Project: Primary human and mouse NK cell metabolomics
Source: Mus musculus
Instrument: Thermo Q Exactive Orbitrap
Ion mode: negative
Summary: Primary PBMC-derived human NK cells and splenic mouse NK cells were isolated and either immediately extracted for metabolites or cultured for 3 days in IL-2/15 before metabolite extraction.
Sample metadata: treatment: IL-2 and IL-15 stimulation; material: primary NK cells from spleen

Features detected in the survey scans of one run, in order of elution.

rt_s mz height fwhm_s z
401 490.874 1.3e4 58 -
404 271.097 1.6e4 83 -
404 513.024 1.5e4 60 -
404 632.256 9.2e3 26 -
406 96.984 2.5e4 153 -
406 165.026 1.3e4 17 -
406 245.067 1.0e4 63 -
406 101.032 9.7e3 207 -
406 95.005 9.5e3 129 -
409 153.066 1.9e4 87 -
409 125.060 1.8e4 159 -
409 257.240 1.3e4 60 -
409 261.000 1.1e4 24 -
409 236.105 9.3e3 34 -
409 271.192 8.6e3 37 -
409 198.077 8.0e3 10 -
409 159.028 7.0e3 17 -
411 228.951 2.0e4 166 -
411 94.983 2.0e4 15 -
411 98.978 1.4e4 95 -
411 134.972 1.1e4 75 -
411 270.101 9.0e3 20 -
411 272.019 8.6e3 30 -
411 289.093 6.7e3 25 -
413 105.018 3.0e4 103 -
413 167.053 2.2e4 24 -
413 182.896 2.2e4 60 -
413 208.098 1.2e4 183 -
413 433.999 1.1e4 87 -
413 250.102 9.3e3 41 -
413 317.139 8.5e3 20 -
413 481.522 8.1e3 15 -
413 184.892 7.6e3 17 -
413 283.155 7.6e3 25 -
413 153.055 7.2e3 22 -
416 123.996 2.8e4 365 -
416 574.523 1.3e4 56 -
416 250.948 9.8e3 37 -
416 312.993 8.3e3 15 -
418 212.023 2.2e4 15 -
418 537.212 1.9e4 117 -
418 232.091 8.4e3 15 -
421 259.083 1.5e4 195 -
421 242.221 1.4e4 22 -
421 145.000 1.1e4 27 -
421 318.164 1.1e4 114 -
421 209.975 1.0e4 20 -
421 614.038 8.5e3 25 -
421 313.130 8.1e3 12 -
423 310.902 2.6e4 51 -
423 366.035 2.0e4 123 -
423 242.052 1.7e4 20 -
423 575.025 1.2e4 17 -
423 405.213 1.1e4 49 -
423 289.166 6.7e3 17 -
426 261.098 2.2e4 165 -
426 229.072 2.1e4 199 -
426 184.952 1.7e4 22 -
426 247.155 7.5e3 20 -
428 174.954 2.9e4 82 -
428 160.076 1.4e4 120 -
428 138.987 9.9e3 30 -
428 334.992 8.6e3 12 -
431 653.049 2.1e4 32 -
431 362.990 1.9e4 171 -
431 386.182 1.0e4 34 -
431 258.921 9.4e3 60 -
431 101.010 9.4e3 15 -
431 488.877 8.4e3 24 -
431 120.971 7.7e3 37 -
431 115.003 7.6e3 22 -
431 285.171 7.0e3 17 -
433 378.045 1.4e4 136 -
433 91.077 1.1e4 39 -
433 146.987 1.0e4 24 -
433 344.151 8.9e3 20 -
433 315.182 8.0e3 44 -
436 101.063 2.1e4 34 -
436 210.914 1.2e4 54 -
436 234.158 9.5e3 141 -
436 355.098 8.0e3 32 -
436 327.182 7.6e3 17 -
436 170.101 6.9e3 15 -
438 167.053 2.2e4 65 -
438 183.030 2.0e4 68 -
438 160.022 1.9e4 165 -
438 394.019 1.5e4 77 -
438 166.957 1.3e4 32 -
438 406.902 1.3e4 70 -
438 377.182 9.3e3 15 -
438 254.104 8.5e3 17 -
438 258.099 6.5e3 20 -
440 215.056 3.3e4 117 -
440 99.003 2.8e4 27 -
440 336.899 2.3e4 111 -
440 636.023 1.4e4 113 -
440 204.913 1.3e4 49 -
440 210.113 1.2e4 22 -
440 293.125 1.1e4 22 -
440 416.962 1.0e4 32 -
